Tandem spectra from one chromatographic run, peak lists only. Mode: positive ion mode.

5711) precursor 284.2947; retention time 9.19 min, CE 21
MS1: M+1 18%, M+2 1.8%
strong (>30%): 284.2946
weak (<5%): 203.0853

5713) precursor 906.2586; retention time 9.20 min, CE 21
strong (>30%): 355.0698 906.2588
medium (5-30%): 221.0844 225.0429 239.0949 281.0511 299.0612 341.0175 359.0282 429.0882
weak (<5%): 149.0449 184.0735 285.0096 295.1036 400.9841 415.0378 489.0561 503.1081

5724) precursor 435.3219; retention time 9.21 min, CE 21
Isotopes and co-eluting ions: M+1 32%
strong (>30%): 58.0773 126.9016 133.0079 435.3265
medium (5-30%): 117.9419

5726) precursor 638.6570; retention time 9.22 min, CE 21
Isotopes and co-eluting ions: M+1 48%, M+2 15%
strong (>30%): 102.1277 620.6334 638.6483
medium (5-30%): 241.2706 282.2794 284.2951 299.3060 393.1060 537.5349 565.5651
weak (<5%): 104.1341 182.8918 354.3750 602.6188 629.8517

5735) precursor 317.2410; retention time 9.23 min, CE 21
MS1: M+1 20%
strong (>30%): 102.1278 203.0850
medium (5-30%): 106.9137 107.0346

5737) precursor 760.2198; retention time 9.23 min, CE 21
strong (>30%): 184.0733
medium (5-30%): 760.2220

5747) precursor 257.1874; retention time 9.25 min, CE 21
strong (>30%): 257.1875
weak (<5%): 81.0698 126.1292 126.9867 160.1069 195.0128 196.0047 225.8416

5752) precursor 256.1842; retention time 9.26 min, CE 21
strong (>30%): 256.1840
medium (5-30%): 194.0092
weak (<5%): 88.0756 125.1073

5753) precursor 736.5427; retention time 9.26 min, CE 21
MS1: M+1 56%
strong (>30%): 736.5417
medium (5-30%): 495.2664 551.3271 607.3912 663.4506
weak (<5%): 84.9004 88.1120 109.0223 123.1538 202.0654 330.2390 354.3056 527.6713

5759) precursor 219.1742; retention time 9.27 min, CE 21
strong (>30%): 219.1743
weak (<5%): 78.1086 138.8242 148.0445 186.8171

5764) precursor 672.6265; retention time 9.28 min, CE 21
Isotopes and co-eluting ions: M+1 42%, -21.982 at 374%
strong (>30%): 672.6254

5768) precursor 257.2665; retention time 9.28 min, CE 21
strong (>30%): 257.2669
weak (<5%): 95.0187 194.0087 195.0126 196.0056 242.1417

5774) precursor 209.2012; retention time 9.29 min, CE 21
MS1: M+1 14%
strong (>30%): 209.2010
weak (<5%): 149.0233 167.0339

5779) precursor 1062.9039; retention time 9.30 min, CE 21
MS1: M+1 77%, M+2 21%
strong (>30%): 672.6259
medium (5-30%): 413.2663 673.6293 1062.9053

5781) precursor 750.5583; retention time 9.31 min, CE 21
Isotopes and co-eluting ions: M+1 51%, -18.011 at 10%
strong (>30%): 88.1120 750.5583

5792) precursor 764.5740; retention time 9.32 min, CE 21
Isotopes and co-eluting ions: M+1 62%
strong (>30%): 102.1276 764.5739

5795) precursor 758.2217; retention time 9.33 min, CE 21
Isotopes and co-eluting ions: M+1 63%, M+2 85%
strong (>30%): 184.0734 299.0616 758.2217
medium (5-30%): 149.0449 221.0845 281.0509 341.0180 355.0693 359.0277 415.0367 429.0894 503.1075 672.6282 673.6305
weak (<5%): 194.1063 238.0430 239.0952 475.1667

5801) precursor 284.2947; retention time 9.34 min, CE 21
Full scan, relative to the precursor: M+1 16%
strong (>30%): 284.2946
weak (<5%): 284.0564

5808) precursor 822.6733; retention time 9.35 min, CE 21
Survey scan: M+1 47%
strong (>30%): 184.0733 822.6740

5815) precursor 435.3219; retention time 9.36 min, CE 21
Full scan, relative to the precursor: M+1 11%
strong (>30%): 435.3276
medium (5-30%): 55.0899 57.4455 58.3386 60.8504 61.3531 135.4000 211.3747 233.4639 240.6812

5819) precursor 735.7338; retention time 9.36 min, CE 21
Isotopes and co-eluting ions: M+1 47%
strong (>30%): 184.0734 264.2686 551.3284 607.3904 658.6531 663.4517
medium (5-30%): 139.0012 159.1013 200.7603 248.8306 277.7468 313.2315 495.2668 634.8724

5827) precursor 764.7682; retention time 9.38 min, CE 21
strong (>30%): 102.1277

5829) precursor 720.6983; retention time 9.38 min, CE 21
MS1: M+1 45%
strong (>30%): 184.0734 264.2691 658.6505
medium (5-30%): 178.1466 509.9046 605.5487 641.3084 642.1592 676.6595 720.6982

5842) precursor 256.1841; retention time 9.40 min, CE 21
strong (>30%): 256.1840
medium (5-30%): 194.0093
weak (<5%): 125.1072

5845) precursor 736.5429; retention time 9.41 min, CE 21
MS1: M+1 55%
strong (>30%): 736.5422
medium (5-30%): 495.2659 551.3271 607.3897 663.4520
weak (<5%): 102.1278 205.9711 213.0777 289.9374

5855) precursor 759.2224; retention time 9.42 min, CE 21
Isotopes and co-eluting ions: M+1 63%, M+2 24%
strong (>30%): 184.0733 759.2219
medium (5-30%): 149.0450 221.0845 281.0516 282.0508 299.0620 300.0633 341.0189 359.0281 360.0294 415.0354 416.0372 429.0878 430.0897 504.1072
weak (<5%): 355.0682 503.1090

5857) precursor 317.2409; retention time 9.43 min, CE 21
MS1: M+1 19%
strong (>30%): 102.1276
medium (5-30%): 52.0816 103.9854 187.2122 300.9653 303.0409

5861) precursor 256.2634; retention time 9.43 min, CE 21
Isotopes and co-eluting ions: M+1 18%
strong (>30%): 256.2632
weak (<5%): 194.0092

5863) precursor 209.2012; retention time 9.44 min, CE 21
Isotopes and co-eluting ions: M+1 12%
strong (>30%): 209.2011
weak (<5%): 149.0233 167.0337

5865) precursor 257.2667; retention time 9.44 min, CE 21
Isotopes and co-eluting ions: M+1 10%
strong (>30%): 257.2670
weak (<5%): 89.9504 172.9888 190.0589 195.0126 196.0050 202.0889

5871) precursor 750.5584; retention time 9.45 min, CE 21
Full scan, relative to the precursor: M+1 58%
strong (>30%): 88.1120 750.5581

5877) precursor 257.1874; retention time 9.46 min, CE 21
strong (>30%): 257.1876
weak (<5%): 88.0756 128.8555 154.1750 174.8168 194.0090 195.0130 196.0054

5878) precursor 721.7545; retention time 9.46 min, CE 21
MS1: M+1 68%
strong (>30%): 88.1121 551.3293 607.3899 663.4541
medium (5-30%): 87.0363 184.0735 214.1395 495.2657

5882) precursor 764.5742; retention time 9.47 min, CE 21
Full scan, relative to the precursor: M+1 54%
strong (>30%): 102.1277 764.5740

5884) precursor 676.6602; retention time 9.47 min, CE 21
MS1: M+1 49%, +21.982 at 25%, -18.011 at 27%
strong (>30%): 262.2526 658.6495 676.6530
medium (5-30%): 106.9111 127.9268 236.9537 264.2689 290.2849 328.3217 340.2869 417.9603

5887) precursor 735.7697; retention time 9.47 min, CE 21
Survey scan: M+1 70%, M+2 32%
strong (>30%): 102.1279 184.0733 395.0423 551.3290 607.3886 663.4532
medium (5-30%): 131.1726 334.7416 372.0816 490.5932

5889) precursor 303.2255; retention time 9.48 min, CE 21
strong (>30%): 102.1276
medium (5-30%): 80.9118 82.9874 191.1170 236.8121

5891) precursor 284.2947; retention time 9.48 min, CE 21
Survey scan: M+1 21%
strong (>30%): 284.2946
weak (<5%): 284.0571

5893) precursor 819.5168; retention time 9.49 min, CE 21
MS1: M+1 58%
strong (>30%): 94.9853 156.1747 184.0733 192.0947 429.2411 439.0123 634.5837 707.9554

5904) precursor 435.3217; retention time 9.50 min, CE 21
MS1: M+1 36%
strong (>30%): 52.0819 53.0380 134.1577 435.3257

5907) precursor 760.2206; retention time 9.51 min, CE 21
strong (>30%): 184.0733
medium (5-30%): 760.2203

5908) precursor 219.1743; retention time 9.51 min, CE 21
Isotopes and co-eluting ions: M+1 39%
strong (>30%): 219.1744
weak (<5%): 53.9568 88.0219 133.8471

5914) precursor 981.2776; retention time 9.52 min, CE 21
strong (>30%): 149.0448 221.0841 225.0435 239.0954 281.0507 299.0611 300.0627 301.0594 355.0699 356.0712 357.0677 359.0289 415.0360 429.0889 430.0890 431.0870
medium (5-30%): 223.0811 341.0174

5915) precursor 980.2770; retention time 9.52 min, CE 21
strong (>30%): 980.2778
medium (5-30%): 149.0447 221.0842 225.0429 239.0953 281.0505 299.0618 341.0175 355.0697 359.0280 415.0363 429.0885 503.1059
weak (<5%): 167.0553 285.0097 295.1029 344.9738 540.1301

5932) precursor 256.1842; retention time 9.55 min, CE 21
strong (>30%): 256.1840
medium (5-30%): 194.0093
weak (<5%): 88.0756

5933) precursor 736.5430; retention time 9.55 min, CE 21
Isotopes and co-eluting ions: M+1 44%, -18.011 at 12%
strong (>30%): 736.5421
medium (5-30%): 551.3287 607.3915 663.4542
weak (<5%): 137.1409 184.0732 245.8604 487.1878 495.2677 645.1369

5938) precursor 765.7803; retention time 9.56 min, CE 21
strong (>30%): 102.1277
medium (5-30%): 103.1310

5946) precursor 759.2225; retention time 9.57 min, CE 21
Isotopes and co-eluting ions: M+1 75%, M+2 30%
strong (>30%): 184.0735 759.2236
medium (5-30%): 102.1279 149.0452 221.0849 281.0513 299.0620 300.0628 355.0694 356.0699 415.0364 416.0370 429.0899
weak (<5%): 167.0554 359.0294 430.0903 503.1069 504.1091

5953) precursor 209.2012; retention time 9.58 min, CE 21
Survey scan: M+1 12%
strong (>30%): 209.2011
weak (<5%): 149.0233 167.0339

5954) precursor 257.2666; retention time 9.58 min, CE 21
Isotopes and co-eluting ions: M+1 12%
strong (>30%): 257.2668
weak (<5%): 74.9201 83.9433 194.0099 195.0127 196.0050 205.8715

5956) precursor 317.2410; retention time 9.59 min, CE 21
strong (>30%): 102.1277
medium (5-30%): 67.9408 69.1008 70.0172 85.9182 119.8891 128.1666

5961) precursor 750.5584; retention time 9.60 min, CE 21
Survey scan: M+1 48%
strong (>30%): 88.1120 750.5580

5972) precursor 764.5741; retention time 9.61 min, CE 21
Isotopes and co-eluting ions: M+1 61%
strong (>30%): 102.1277 764.5740

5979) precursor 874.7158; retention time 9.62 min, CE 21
strong (>30%): 184.0732 689.6442 874.7243
medium (5-30%): 185.0767
weak (<5%): 101.9480 102.9580 112.8775 112.9611 147.9939 152.9201 502.4370 626.1478 854.7638

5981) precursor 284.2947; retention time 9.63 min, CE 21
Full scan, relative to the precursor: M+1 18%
strong (>30%): 284.2947
weak (<5%): 88.0757

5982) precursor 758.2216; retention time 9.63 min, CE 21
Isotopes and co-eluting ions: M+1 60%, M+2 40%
strong (>30%): 184.0733 758.2214
medium (5-30%): 149.0448 225.0428 239.0948 281.0511 299.0619 341.0181 355.0696 359.0275 415.0356 429.0886 503.1067
weak (<5%): 143.0900 221.0839 247.9475 324.6611 344.9759

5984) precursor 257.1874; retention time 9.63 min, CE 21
strong (>30%): 257.1876
weak (<5%): 50.9939 104.0764 105.0016 195.0128 196.0049 197.9761 236.9518

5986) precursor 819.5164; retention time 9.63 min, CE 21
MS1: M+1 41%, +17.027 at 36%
strong (>30%): 156.1751 184.0735 215.1436 264.9314 312.6860 323.8579 634.5814

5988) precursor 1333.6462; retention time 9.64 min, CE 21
strong (>30%): 140.4961 140.9387 166.1508 181.6615 230.5336 238.5881 491.9308

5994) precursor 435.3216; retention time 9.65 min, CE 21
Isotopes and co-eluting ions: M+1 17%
strong (>30%): 435.3251
medium (5-30%): 268.8952 270.2717 316.2205 331.3761

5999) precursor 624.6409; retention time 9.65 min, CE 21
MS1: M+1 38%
strong (>30%): 88.1120 513.2554
medium (5-30%): 265.0069 402.1435 417.1227 566.5667

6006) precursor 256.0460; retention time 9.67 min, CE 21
strong (>30%): 194.0093 256.0461
medium (5-30%): 125.1073

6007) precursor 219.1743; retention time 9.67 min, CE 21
strong (>30%): 219.1743
weak (<5%): 74.9914 131.8384 177.0905

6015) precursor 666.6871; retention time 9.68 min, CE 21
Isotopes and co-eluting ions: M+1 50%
strong (>30%): 102.1277 666.6823
medium (5-30%): 173.8730 218.8822 327.3386 454.7589 497.2750 565.5698 593.5949 610.4000 648.6645
weak (<5%): 109.0101 243.8776

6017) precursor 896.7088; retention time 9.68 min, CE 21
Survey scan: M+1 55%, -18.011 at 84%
strong (>30%): 184.0733 896.7170
medium (5-30%): 207.9987
weak (<5%): 883.5031

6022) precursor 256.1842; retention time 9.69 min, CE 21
strong (>30%): 256.1842
medium (5-30%): 194.0094

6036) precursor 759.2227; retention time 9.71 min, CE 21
strong (>30%): 184.0732 759.2223
medium (5-30%): 149.0452 221.0845 299.0620 300.0629 341.0175 355.0701 356.0714 359.0292 360.0292 415.0361 416.0367 430.0894 503.1056 504.1066
weak (<5%): 80.0788 252.8812

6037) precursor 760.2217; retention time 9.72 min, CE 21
strong (>30%): 184.0733 760.2202
weak (<5%): 299.0600

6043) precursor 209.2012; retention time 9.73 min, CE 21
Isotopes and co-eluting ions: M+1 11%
strong (>30%): 209.2010
weak (<5%): 149.0232 167.0337

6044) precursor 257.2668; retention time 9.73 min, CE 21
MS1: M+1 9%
strong (>30%): 257.2668
weak (<5%): 78.1019 159.0880 195.0124 196.0055

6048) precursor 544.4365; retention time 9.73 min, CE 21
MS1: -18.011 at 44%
strong (>30%): 76.0092 78.0520 95.0568 133.8622 227.0833 392.2183 427.1524 447.8900 460.8917

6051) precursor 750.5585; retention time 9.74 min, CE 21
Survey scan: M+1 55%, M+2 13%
strong (>30%): 88.1120 750.5580

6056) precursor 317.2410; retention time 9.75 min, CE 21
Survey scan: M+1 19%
strong (>30%): 102.1277
medium (5-30%): 70.9062 210.7626

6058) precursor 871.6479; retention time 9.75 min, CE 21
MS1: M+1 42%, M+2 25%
strong (>30%): 184.0733 209.2011
weak (<5%): 95.0785 100.0326 323.3503 472.3062

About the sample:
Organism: Homo sapiens; human cytomegalovirus
Instrument: Thermo Orbitrap Exploris 240
Treatment: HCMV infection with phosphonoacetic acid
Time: 72 hours post infection
Method: positive mode, reversed phase C18
Dose: 100 ug/mL
Strain: primary human foreskin fibroblasts (HFF)
Material: cultured primary fibroblast cells
Title: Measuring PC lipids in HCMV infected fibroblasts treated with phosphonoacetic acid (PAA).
